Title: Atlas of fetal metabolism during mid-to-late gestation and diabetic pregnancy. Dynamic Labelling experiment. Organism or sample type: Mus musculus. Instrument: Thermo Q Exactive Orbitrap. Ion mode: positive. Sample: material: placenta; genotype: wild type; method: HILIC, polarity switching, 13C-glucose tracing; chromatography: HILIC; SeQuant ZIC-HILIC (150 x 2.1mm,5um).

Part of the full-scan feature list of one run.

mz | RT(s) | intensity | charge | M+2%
112.124 | 14 | 4.3e3 | - | -
90.092 | 18 | 5.8e4 | - | -
467.146 | 21 | 3.5e3 | - | -
235.075 | 21 | 2.5e3 | - | -
95.061 | 24 | 7.8e4 | - | -
129.091 | 24 | 2.9e3 | - | -
233.190 | 27 | 4.4e3 | - | -
210.185 | 27 | 3.3e3 | - | -
299.258 | 27 | 3.0e3 | - | -
88.076 | 31 | 8.8e4 | - | -
277.107 | 31 | 3.4e3 | - | -
186.149 | 31 | 2.8e3 | - | -
258.153 | 31 | 2.4e3 | - | -
296.051 | 34 | 4.8e3 | - | -
198.149 | 34 | 3.6e3 | - | -
192.138 | 34 | 3.6e3 | - | -
184.097 | 34 | 3.5e3 | - | -
99.081 | 34 | 2.8e3 | - | -
238.179 | 37 | 3.6e3 | - | -
171.101 | 41 | 4.8e3 | - | -
253.179 | 41 | 2.8e3 | - | -
102.092 | 44 | 2.8e4 | - | -
112.076 | 44 | 9.1e3 | - | -
165.991 | 44 | 3.3e3 | - | -
163.039 | 44 | 3.0e3 | - | -
356.061 | 44 | 2.9e3 | - | -
143.070 | 44 | 2.9e3 | - | -
358.185 | 44 | 2.9e3 | - | -
112.108 | 47 | 4.6e4 | - | -
228.006 | 47 | 3.5e3 | - | -
486.279 | 51 | 4.0e3 | - | -
243.133 | 51 | 3.6e3 | - | -
206.025 | 51 | 3.2e3 | - | -
438.178 | 51 | 3.1e3 | - | -
137.025 | 51 | 3.1e3 | - | -
90.092 | 54 | 6.4e4 | - | -
112.076 | 54 | 1.1e4 | - | -
170.129 | 54 | 4.8e3 | - | -
236.081 | 54 | 3.9e3 | - | -
101.108 | 54 | 3.8e3 | - | -
213.184 | 54 | 3.6e3 | - | -
155.081 | 54 | 3.5e3 | - | -
213.148 | 54 | 3.1e3 | - | -
131.118 | 54 | 3.1e3 | - | -
388.210 | 57 | 3.4e3 | - | -
130.032 | 57 | 2.9e3 | - | -
88.076 | 60 | 9.1e4 | - | -
288.143 | 60 | 6.0e3 | - | -
645.124 | 60 | 4.3e3 | - | -
216.122 | 60 | 3.9e3 | - | -
113.096 | 60 | 3.8e3 | - | -
139.086 | 60 | 3.6e3 | - | -
271.226 | 60 | 3.3e3 | - | -
96.045 | 60 | 3.2e3 | - | -
249.184 | 60 | 3.1e3 | - | -
194.997 | 60 | 3.0e3 | - | -
193.122 | 60 | 2.8e3 | - | -
197.117 | 60 | 2.7e3 | - | -
112.101 | 64 | 6.0e3 | - | -
212.115 | 64 | 5.1e3 | - | -
171.120 | 64 | 4.2e3 | - | -
482.404 | 64 | 3.4e3 | - | -
232.040 | 64 | 3.4e3 | - | -
217.158 | 64 | 3.3e3 | - | -
537.014 | 64 | 3.1e3 | - | -
254.149 | 64 | 2.5e3 | - | -
95.086 | 67 | 1.1e5 | - | -
130.159 | 67 | 7.2e4 | - | -
384.221 | 67 | 1.6e4 | - | -
143.154 | 67 | 1.2e4 | - | -
100.087 | 67 | 4.3e3 | - | -
295.164 | 67 | 3.9e3 | - | -
315.252 | 67 | 3.4e3 | - | -
148.097 | 67 | 3.1e3 | - | -
121.065 | 67 | 2.7e3 | - | -
112.109 | 70 | 3.3e4 | - | -
112.125 | 70 | 7.5e3 | - | -
294.032 | 70 | 6.0e3 | - | -
132.102 | 70 | 4.9e3 | - | -
141.102 | 70 | 4.6e3 | - | -
278.201 | 70 | 4.2e3 | - | -
165.102 | 70 | 4.0e3 | - | -
356.060 | 70 | 3.4e3 | - | -
277.179 | 70 | 3.3e3 | - | -
88.076 | 74 | 8.7e4 | - | -
503.122 | 74 | 5.1e3 | - | -
98.072 | 74 | 3.7e3 | - | -
120.056 | 74 | 3.0e3 | - | -
155.118 | 74 | 3.0e3 | - | -
112.108 | 77 | 4.6e4 | 1 | -
242.222 | 77 | 3.9e3 | - | -
146.117 | 77 | 3.8e3 | - | -
382.039 | 77 | 3.6e3 | - | -
88.040 | 77 | 3.1e3 | - | -
270.133 | 77 | 2.8e3 | - | -
241.216 | 77 | 2.7e3 | - | -
292.035 | 80 | 1.7e4 | - | -
169.133 | 80 | 4.2e3 | - | -
131.081 | 80 | 4.2e3 | - | -
421.199 | 80 | 4.1e3 | - | -
192.138 | 80 | 4.1e3 | - | -
123.067 | 80 | 3.5e3 | - | -
251.200 | 80 | 2.9e3 | - | -
140.959 | 84 | 4.9e3 | - | -
80.948 | 84 | 4.1e3 | - | -
162.076 | 84 | 2.8e3 | - | -
261.120 | 87 | 2.0e4 | - | -
187.225 | 87 | 3.9e3 | - | -
212.127 | 90 | 6.7e3 | - | -
95.086 | 97 | 1.2e5 | - | -
95.061 | 97 | 8.4e4 | - | -
144.982 | 97 | 5.9e4 | - | -
423.182 | 97 | 3.6e4 | - | -
130.159 | 100 | 9.9e4 | - | -
84.285 | 111 | 1.0e5 | - | -
83.061 | 111 | 6.3e4 | - | -
383.217 | 117 | 1.2e5 | - | -
217.107 | 117 | 1.0e5 | - | -
647.457 | 117 | 7.4e4 | - | -
746.604 | 117 | 7.2e4 | - | -
84.509 | 117 | 6.7e4 | - | -
183.101 | 117 | 6.3e4 | - | -
205.086 | 117 | 5.5e4 | - | -
199.180 | 117 | 4.1e4 | - | -
313.175 | 120 | 8.7e4 | - | -
804.550 | 120 | 6.3e4 | - | -
279.093 | 120 | 5.5e4 | - | -
400.243 | 120 | 4.8e4 | - | -
136.021 | 120 | 4.5e4 | - | -
102.092 | 120 | 4.0e4 | - | -
186.221 | 120 | 4.0e4 | - | -
257.149 | 120 | 3.4e4 | - | -
796.618 | 120 | 2.6e4 | - | -
202.144 | 124 | 8.2e4 | - | -
167.107 | 124 | 7.4e4 | - | -
189.123 | 124 | 3.7e4 | - | -
240.123 | 124 | 3.6e4 | - | -
165.091 | 124 | 2.3e4 | - | -
186.112 | 127 | 1.2e5 | - | -
172.097 | 127 | 1.1e5 | - | -
156.102 | 127 | 8.9e4 | - | -
126.091 | 127 | 8.8e4 | - | -
160.133 | 127 | 8.7e4 | - | -
216.123 | 127 | 8.0e4 | - | -
226.143 | 127 | 7.2e4 | - | -
136.076 | 127 | 6.9e4 | - | -
174.149 | 127 | 6.7e4 | - | -
213.094 | 127 | 5.5e4 | - | -
314.149 | 127 | 5.3e4 | - | -
143.107 | 127 | 5.2e4 | - | -
91.055 | 127 | 4.6e4 | - | -
228.123 | 127 | 4.5e4 | - | -
188.128 | 127 | 4.1e4 | - | -
137.060 | 127 | 3.3e4 | - | -
113.060 | 127 | 1.9e4 | - | -
147.080 | 127 | 1.8e4 | - | -
190.107 | 130 | 6.0e4 | - | -
150.058 | 130 | 5.2e4 | - | -
423.182 | 130 | 4.1e4 | - | -
227.175 | 130 | 4.0e4 | - | -
141.113 | 130 | 4.0e4 | - | -
154.086 | 130 | 4.0e4 | - | -
104.053 | 130 | 3.2e4 | - | -
146.060 | 130 | 3.2e4 | - | -
174.058 | 130 | 2.2e4 | - | -
95.061 | 133 | 1.1e5 | - | -
212.087 | 133 | 9.9e4 | - | -
212.084 | 133 | 9.5e4 | - | -
90.092 | 133 | 7.9e4 | - | -
221.170 | 133 | 6.4e4 | - | -
112.087 | 133 | 6.2e4 | - | -
445.164 | 133 | 5.6e4 | - | -
152.047 | 133 | 5.0e4 | - | -
194.117 | 133 | 4.9e4 | - | -
182.092 | 133 | 2.1e4 | - | -
129.139 | 133 | 7.7e3 | - | -
88.076 | 137 | 1.0e5 | - | -
198.052 | 137 | 6.8e4 | - | -
222.052 | 137 | 2.9e4 | - | -
124.112 | 137 | 2.5e4 | - | -
302.305 | 137 | 1.8e4 | - | -
152.107 | 137 | 1.3e4 | - | -
177.054 | 137 | 1.0e4 | - | -
144.927 | 137 | 8.2e3 | - | -
174.022 | 140 | 6.2e4 | - | -
243.087 | 140 | 1.4e4 | - | -
131.118 | 140 | 1.3e4 | - | -
318.300 | 140 | 1.1e4 | - | -
143.040 | 140 | 7.2e3 | - | -
112.051 | 143 | 4.4e4 | - | -
143.081 | 143 | 2.9e4 | - | -
251.048 | 143 | 2.9e4 | - | -
113.118 | 143 | 8.8e3 | - | -
208.154 | 146 | 7.3e4 | - | -
509.184 | 146 | 3.3e4 | - | -
134.081 | 146 | 2.7e4 | - | -
120.056 | 146 | 1.7e4 | - | -
177.032 | 146 | 1.6e4 | - | -
127.087 | 146 | 1.3e4 | - | -
259.173 | 146 | 1.3e4 | - | -
105.034 | 146 | 1.3e4 | - | -
371.023 | 146 | 1.2e4 | - | -
183.113 | 146 | 1.1e4 | - | -
83.050 | 146 | 9.7e3 | - | -
301.106 | 146 | 9.6e3 | - | -
86.061 | 150 | 8.8e4 | - | -
190.050 | 150 | 6.2e4 | 1 | -
124.087 | 150 | 4.6e4 | - | -
402.070 | 150 | 1.9e4 | - | -
247.107 | 150 | 1.5e4 | - | -
168.102 | 150 | 8.8e3 | - | -
210.185 | 150 | 7.6e3 | - | -
277.118 | 150 | 7.3e3 | - | -
130.086 | 153 | 5.7e4 | - | -
124.052 | 153 | 1.9e4 | - | -
146.072 | 153 | 1.2e4 | - | -
294.032 | 153 | 6.5e3 | - | -
242.158 | 153 | 5.5e3 | - | -
90.055 | 156 | 9.3e3 | - | -
146.980 | 159 | 8.8e4 | - | -
112.116 | 159 | 4.7e4 | - | -
125.071 | 159 | 4.5e4 | - | -
102.055 | 159 | 3.3e4 | - | -
127.050 | 159 | 2.8e4 | - | -
123.070 | 159 | 2.5e4 | - | -
103.956 | 159 | 2.1e4 | - | -
123.040 | 159 | 2.0e4 | - | -
121.966 | 159 | 2.0e4 | - | -
112.118 | 159 | 1.8e4 | - | -
123.964 | 159 | 1.3e4 | - | -
112.125 | 159 | 8.4e3 | - | -
112.108 | 163 | 4.5e4 | - | -
332.330 | 163 | 2.8e4 | 1 | -
119.060 | 163 | 2.2e4 | - | -
177.066 | 163 | 1.9e4 | - | -
108.045 | 163 | 1.6e4 | - | -
80.050 | 163 | 1.5e4 | - | -
96.045 | 163 | 1.1e4 | - | -
131.016 | 163 | 1.1e4 | - | -
84.045 | 163 | 8.8e3 | - | -
332.185 | 163 | 6.9e3 | - | -
214.107 | 163 | 4.9e3 | - | -
176.037 | 166 | 6.0e4 | 1 | -
123.042 | 166 | 1.3e4 | - | -
97.040 | 166 | 1.3e4 | - | -
123.065 | 166 | 1.2e4 | - | -
170.092 | 169 | 2.7e4 | - | -
161.092 | 169 | 2.0e4 | - | -
112.119 | 169 | 1.2e4 | - | -
195.122 | 169 | 1.1e4 | - | -
154.097 | 169 | 1.0e4 | - | -
229.118 | 169 | 9.0e3 | - | -
102.037 | 169 | 7.8e3 | - | -
167.093 | 169 | 7.7e3 | - | -
138.066 | 169 | 5.3e3 | - | -
80.948 | 169 | 4.8e3 | - | -
258.169 | 172 | 1.0e5 | - | -
205.064 | 172 | 2.9e4 | - | -
267.133 | 172 | 2.4e4 | - | -
250.093 | 172 | 1.9e4 | - | -
179.047 | 172 | 1.3e4 | - | -
259.128 | 172 | 1.2e4 | - | -
159.076 | 172 | 9.6e3 | - | -
252.109 | 172 | 8.3e3 | - | -
130.032 | 172 | 7.7e3 | - | -
254.117 | 172 | 7.5e3 | - | -
224.128 | 172 | 6.8e3 | - | -
187.096 | 172 | 6.7e3 | - | -
380.173 | 172 | 6.0e3 | - | -
232.118 | 172 | 5.9e3 | - | -
394.045 | 172 | 5.9e3 | - | -
302.195 | 176 | 1.1e5 | - | -
304.299 | 176 | 4.1e4 | - | -
147.076 | 176 | 3.7e4 | - | -
255.131 | 176 | 1.8e4 | - | -
188.092 | 176 | 1.7e4 | - | -
292.035 | 176 | 1.6e4 | - | -
304.899 | 176 | 1.4e4 | - | -
129.066 | 176 | 1.4e4 | - | -
281.149 | 176 | 1.4e4 | - | -
300.180 | 176 | 1.1e4 | - | -
140.082 | 176 | 1.0e4 | - | -
158.027 | 176 | 9.7e3 | - | -
146.027 | 179 | 7.4e4 | - | -
139.050 | 179 | 4.6e4 | - | -
234.133 | 179 | 2.5e4 | - | -
212.081 | 179 | 2.0e4 | - | -
253.118 | 179 | 1.8e4 | - | -
280.154 | 179 | 1.6e4 | - | -
122.024 | 179 | 1.5e4 | - | -
219.079 | 179 | 1.3e4 | - | -
303.144 | 179 | 1.0e4 | - | -
140.034 | 179 | 8.9e3 | - | -
148.034 | 179 | 7.9e3 | - | -
515.986 | 179 | 7.8e3 | - | -
138.091 | 179 | 6.5e3 | - | -
216.123 | 179 | 6.5e3 | - | -
208.133 | 179 | 6.2e3 | - | -
187.144 | 179 | 5.7e3 | - | -
88.076 | 182 | 8.9e4 | - | -
266.138 | 182 | 7.4e4 | 1 | -
244.154 | 182 | 6.7e4 | 1 | -
271.074 | 182 | 5.0e4 | 1 | -
121.040 | 182 | 4.9e4 | - | -
109.032 | 182 | 1.3e4 | - | -
290.196 | 182 | 9.2e3 | - | -
130.065 | 182 | 8.6e3 | - | -
100.022 | 182 | 8.5e3 | - | -
198.123 | 182 | 4.3e3 | - | -
168.065 | 186 | 1.0e5 | - | -
150.055 | 186 | 7.9e4 | 1 | -
154.061 | 186 | 7.4e4 | - | -
206.117 | 186 | 2.6e4 | - | -
204.032 | 186 | 2.5e4 | - | -
114.128 | 186 | 1.8e4 | - | -
286.103 | 186 | 1.6e4 | - | -
176.092 | 186 | 1.2e4 | - | -
221.095 | 186 | 1.0e4 | - | -
189.123 | 189 | 8.7e4 | 1 | -
169.061 | 189 | 3.1e4 | - | -
288.180 | 189 | 1.4e4 | - | -
231.134 | 189 | 1.4e4 | - | -
248.128 | 189 | 1.0e4 | - | -
170.081 | 189 | 9.3e3 | - | -
305.085 | 189 | 7.9e3 | - | -
211.105 | 189 | 6.6e3 | - | -
85.028 | 189 | 6.1e3 | - | -
269.160 | 192 | 2.4e4 | - | -
113.071 | 192 | 2.2e4 | - | -
283.103 | 192 | 2.0e4 | - | -
204.086 | 192 | 1.8e4 | - | -
280.129 | 192 | 1.3e4 | - | -
238.107 | 192 | 1.3e4 | - | -
377.145 | 192 | 1.0e4 | - | -
297.144 | 192 | 9.8e3 | - | -
346.221 | 192 | 9.8e3 | - | -
146.060 | 192 | 8.7e3 | - | -
157.086 | 192 | 6.9e3 | - | -
302.110 | 192 | 5.7e3 | - | -
192.065 | 192 | 5.2e3 | - | -
282.142 | 192 | 4.8e3 | - | -
206.081 | 195 | 3.6e4 | - | -
312.129 | 195 | 2.5e4 | - | -
113.035 | 195 | 2.0e4 | - | -
239.102 | 195 | 2.0e4 | - | -
134.081 | 195 | 1.7e4 | - | -
241.115 | 195 | 1.2e4 | - | -
279.133 | 195 | 1.1e4 | - | -
144.927 | 195 | 9.0e3 | - | -
319.164 | 195 | 8.2e3 | - | -
224.091 | 195 | 8.0e3 | - | -
229.092 | 195 | 7.7e3 | - | -
182.081 | 195 | 5.4e3 | - | -
209.060 | 195 | 4.5e3 | - | -
95.086 | 198 | 1.1e5 | 1 | -
137.046 | 198 | 5.1e4 | - | -
260.160 | 198 | 4.7e4 | - | -
180.088 | 198 | 2.6e4 | - | -
396.915 | 198 | 1.3e4 | - | -
160.042 | 198 | 1.3e4 | - | -
253.093 | 198 | 9.9e3 | - | -
201.123 | 198 | 8.2e3 | - | -
538.011 | 198 | 7.7e3 | - | -
276.134 | 198 | 7.1e3 | - | -
322.909 | 198 | 7.1e3 | - | -
244.118 | 198 | 7.0e3 | - | -
244.024 | 198 | 7.0e3 | - | -
251.106 | 198 | 6.7e3 | - | -
245.113 | 198 | 5.5e3 | - | -
93.070 | 198 | 4.9e3 | - | -
518.899 | 198 | 4.4e3 | - | -
134.060 | 202 | 7.9e4 | - | -
206.048 | 202 | 5.6e4 | - | -
226.082 | 202 | 4.0e4 | - | -
160.133 | 202 | 3.8e4 | - | -
113.109 | 202 | 2.4e4 | - | -
294.144 | 202 | 2.3e4 | - | -
310.164 | 202 | 2.1e4 | - | -
261.121 | 202 | 2.0e4 | - | -
112.076 | 202 | 1.9e4 | - | -
110.097 | 202 | 1.3e4 | - | -
254.101 | 202 | 1.0e4 | - | -
163.075 | 202 | 7.5e3 | - | -
112.120 | 202 | 7.5e3 | - | -
318.938 | 202 | 6.4e3 | - | -
212.114 | 202 | 5.5e3 | - | -
277.118 | 202 | 5.0e3 | - | -
112.103 | 202 | 4.8e3 | - | -
196.097 | 202 | 4.7e3 | - | -
88.022 | 205 | 1.1e5 | 1 | -
114.119 | 205 | 1.9e4 | - | -
178.053 | 205 | 1.4e4 | - | -
130.123 | 205 | 1.0e4 | - | -
243.133 | 205 | 9.6e3 | - | -
212.127 | 205 | 8.9e3 | - | -
155.081 | 205 | 6.3e3 | - | -
132.011 | 205 | 5.5e3 | - | -
209.128 | 205 | 5.3e3 | - | -
194.137 | 205 | 4.9e3 | - | -
88.076 | 208 | 8.4e4 | 1 | -
